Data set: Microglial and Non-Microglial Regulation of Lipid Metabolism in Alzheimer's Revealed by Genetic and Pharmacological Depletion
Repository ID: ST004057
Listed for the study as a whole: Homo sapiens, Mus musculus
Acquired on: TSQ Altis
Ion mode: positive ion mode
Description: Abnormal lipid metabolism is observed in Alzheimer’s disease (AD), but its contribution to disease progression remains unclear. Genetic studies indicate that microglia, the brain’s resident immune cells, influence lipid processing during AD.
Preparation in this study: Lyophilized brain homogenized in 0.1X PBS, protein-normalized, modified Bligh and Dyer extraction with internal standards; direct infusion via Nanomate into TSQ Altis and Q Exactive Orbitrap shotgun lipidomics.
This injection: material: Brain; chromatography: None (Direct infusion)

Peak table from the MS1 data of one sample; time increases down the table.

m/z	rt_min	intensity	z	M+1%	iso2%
906.6	0.57	3.1e5	-	-	-
851.1	0.57	3.1e5	-	-	-
595.6	0.58	4.4e5	-	-	-
690.4	0.58	4.0e5	-	-	-
747.2	0.58	3.9e5	-	-	-
535.1	0.58	3.3e5	-	-	-
541.2	0.58	3.1e5	-	-	-
670.4	0.59	4.4e5	1	53	-
539.3	0.59	4.3e5	-	-	-
594.1	0.59	3.9e5	-	-	-
508.6	0.59	3.9e5	-	-	-
943.8	0.59	3.8e5	-	-	-
823.6	0.59	3.8e5	-	-	-
874.7	0.59	3.8e5	-	-	-
526.6	0.59	3.5e5	-	-	-
939.3	0.59	3.4e5	-	-	-
833.6	0.59	6.3e5	-	-	-
710.0	0.59	4.0e5	-	-	-
992.6	0.59	3.5e5	-	-	-
889.5	0.59	3.2e5	-	-	-
704.0	0.59	3.2e5	-	-	-
910.4	0.59	3.2e5	-	-	-
581.2	0.59	3.2e5	-	-	-
870.5	0.59	3.1e5	-	-	-
607.3	0.60	5.9e5	-	-	-
749.7	0.60	4.2e5	-	-	-
750.3	0.60	3.8e5	-	-	-
860.7	0.60	3.7e5	-	-	-
616.7	0.60	3.7e5	-	-	-
861.5	0.60	3.5e5	-	-	-
909.4	0.60	3.4e5	-	-	-
702.3	0.60	3.3e5	-	-	-
927.7	0.60	3.3e5	-	-	-
658.5	0.60	3.2e5	-	-	-
895.5	0.60	3.2e5	-	-	-
887.6	0.60	3.2e5	-	-	-
583.4	0.60	3.2e5	-	-	-
974.0	0.60	3.1e5	1	96	-
674.4	0.61	1.0e6	-	-	-
633.4	0.61	4.3e5	-	-	-
848.8	0.61	4.2e5	-	-	-
779.3	0.61	4.1e5	-	-	-
557.1	0.61	3.8e5	-	-	-
826.7	0.61	3.7e5	-	-	-
676.5	0.61	3.5e5	-	-	-
568.4	0.61	3.3e5	-	-	-
989.7	0.61	3.2e5	-	-	-
966.6	0.61	3.1e5	-	-	-
778.6	0.62	5.7e5	-	-	-
785.4	0.62	4.5e5	-	-	-
632.5	0.62	4.1e5	-	-	-
634.6	0.62	3.9e5	-	-	-
707.5	0.62	3.7e5	-	-	-
531.1	0.62	3.6e5	-	-	-
881.6	0.62	3.4e5	-	-	-
925.8	0.62	3.3e5	-	-	-
781.8	0.63	5.0e5	-	-	-
827.5	0.63	4.5e5	-	-	-
825.2	0.63	4.0e5	-	-	-
962.7	0.63	3.4e5	-	-	-
829.0	0.63	3.2e5	-	-	-
628.4	0.64	5.8e5	1	63	-
627.2	0.64	4.9e5	1	53	-
745.1	0.64	4.4e5	-	-	-
819.6	0.64	4.4e5	-	-	-
831.4	0.64	4.2e5	-	-	-
637.5	0.64	4.0e5	-	-	-
871.7	0.64	3.7e5	-	-	-
916.4	0.64	3.4e5	-	-	-
661.0	0.64	3.3e5	-	-	-
626.4	0.64	3.3e5	-	-	-
554.3	0.64	3.2e5	-	-	-
890.2	0.64	3.1e5	-	-	-
550.4	0.64	5.7e5	-	-	-
809.8	0.64	4.9e5	-	-	-
604.4	0.64	4.8e5	1	62	-
648.5	0.64	3.8e5	-	-	-
576.4	0.64	3.6e5	-	-	-
563.4	0.64	3.6e5	-	-	-
936.5	0.64	3.5e5	-	-	-
717.6	0.64	3.5e5	-	-	-
591.3	0.64	3.3e5	-	-	-
988.1	0.64	3.2e5	-	-	-
902.2	0.64	3.1e5	-	-	-
668.7	0.64	3.1e5	-	-	-
722.4	0.65	6.6e5	-	-	-
509.5	0.65	5.9e5	-	-	-
848.2	0.65	5.4e5	-	-	-
519.0	0.65	4.6e5	-	-	-
806.9	0.65	4.0e5	-	-	-
944.4	0.65	3.9e5	-	-	-
952.4	0.65	3.8e5	-	-	-
649.3	0.65	3.5e5	-	-	-
634.1	0.65	3.5e5	-	-	-
641.4	0.65	3.4e5	-	-	-
677.5	0.65	3.2e5	-	-	-
883.6	0.65	3.2e5	-	-	-
666.4	0.65	3.2e5	-	-	-
662.0	0.65	3.2e5	-	-	-
972.4	0.65	3.1e5	-	-	-
724.5	0.66	6.7e5	-	-	-
786.8	0.66	6.7e5	-	-	-
800.5	0.66	6.6e5	-	-	-
688.2	0.66	5.0e5	-	-	-
589.3	0.66	4.8e5	-	-	-
686.5	0.66	4.5e5	-	-	-
687.3	0.66	4.3e5	-	-	-
897.4	0.66	4.1e5	1	79	-
560.4	0.66	3.8e5	-	-	-
704.4	0.66	3.5e5	-	-	-
660.4	0.66	3.1e5	-	-	-
730.6	0.67	3.7e5	-	-	-
588.9	0.67	3.3e5	-	-	-
522.4	0.67	3.2e5	-	-	-
872.4	0.67	3.2e5	-	-	-
515.9	0.67	3.1e5	-	-	-
856.5	0.68	4.7e5	-	-	-
857.6	0.68	4.2e5	1	85	-
609.3	0.68	4.1e5	1	57	-
773.5	0.68	4.1e5	-	-	-
748.6	0.68	3.6e5	-	-	-
632.9	0.68	3.5e5	-	-	-
873.6	0.68	3.4e5	-	-	-
640.3	0.68	3.2e5	-	-	-
727.0	0.68	3.2e5	-	-	-
996.7	0.68	3.2e5	-	-	-
526.1	0.69	5.3e5	-	-	-
596.2	0.69	5.3e5	-	-	-
530.2	0.69	4.0e5	-	-	-
710.5	0.69	3.9e5	-	-	-
675.7	0.69	3.9e5	-	-	-
637.0	0.69	3.9e5	-	-	-
822.4	0.69	3.8e5	1	83	-
785.7	0.69	3.8e5	-	-	-
648.0	0.69	3.7e5	-	-	-
914.9	0.69	3.5e5	-	-	-
731.9	0.69	3.5e5	-	-	-
636.0	0.69	3.3e5	-	-	-
852.4	0.69	3.3e5	-	-	-
613.2	0.69	4.1e5	-	-	-
943.6	0.69	4.1e5	-	-	-
734.9	0.69	3.9e5	-	-	-
706.6	0.69	3.5e5	-	-	-
882.0	0.69	3.1e5	1	72	-
924.6	0.69	3.1e5	-	-	-
569.4	0.70	5.3e5	-	-	-
625.3	0.70	4.3e5	1	53	-
512.7	0.70	3.7e5	-	-	-
865.4	0.70	3.2e5	-	-	-
897.9	0.70	3.1e5	-	-	-
576.3	0.71	4.2e5	-	-	-
820.2	0.71	4.1e5	-	-	-
613.6	0.71	3.7e5	-	-	-
629.7	0.71	3.1e5	-	-	-
958.8	0.72	3.4e5	-	-	-
646.3	0.74	3.7e5	-	-	-
644.8	0.74	3.3e5	-	-	-
804.1	0.74	3.1e5	-	-	-
573.0	0.76	3.3e5	-	-	-
532.1	0.79	4.2e5	-	-	-
752.2	0.79	3.4e5	-	-	-
558.5	0.79	3.1e5	-	-	-
595.1	0.89	5.3e5	-	-	-
557.2	0.89	3.5e5	-	-	-
556.1	0.89	3.3e5	-	-	-
772.7	0.90	3.2e5	-	-	-
967.3	0.91	5.4e5	-	-	-
675.4	0.92	3.6e5	-	-	-
664.3	0.93	5.8e5	1	69	-
662.9	0.93	4.1e5	-	-	-
667.3	0.93	3.3e5	-	-	-
666.0	0.93	3.2e5	-	-	-
519.2	0.94	5.5e5	-	-	-
569.4	0.94	4.2e5	-	-	-
876.3	0.94	4.0e5	-	-	-
875.5	0.94	3.9e5	1	66	-
613.4	0.94	3.8e5	-	-	-
520.2	0.94	3.5e5	-	-	-
897.9	0.94	3.5e5	-	-	-
839.8	0.94	3.4e5	-	-	-
880.1	0.94	3.4e5	-	-	-
878.5	0.94	3.1e5	-	-	-
545.3	0.95	4.4e5	-	-	-
803.3	0.95	3.6e5	-	-	-
777.5	0.95	6.5e5	-	-	-
509.3	0.95	6.1e5	1	48	-
731.4	0.95	4.0e5	-	-	-
598.8	0.95	3.7e5	-	-	-
745.6	0.95	3.6e5	-	-	-
508.3	0.95	3.6e5	-	-	-
903.6	0.95	3.3e5	-	-	-
551.3	0.95	3.2e5	-	-	-
748.7	0.95	3.1e5	-	-	-
679.4	0.96	5.6e5	-	-	-
705.4	0.96	4.4e5	-	-	-
915.5	0.96	4.4e5	-	-	-
633.3	0.96	3.9e5	-	-	-
701.7	0.96	3.8e5	-	-	-
914.7	0.96	3.5e5	-	-	-
661.6	0.96	3.4e5	-	-	-
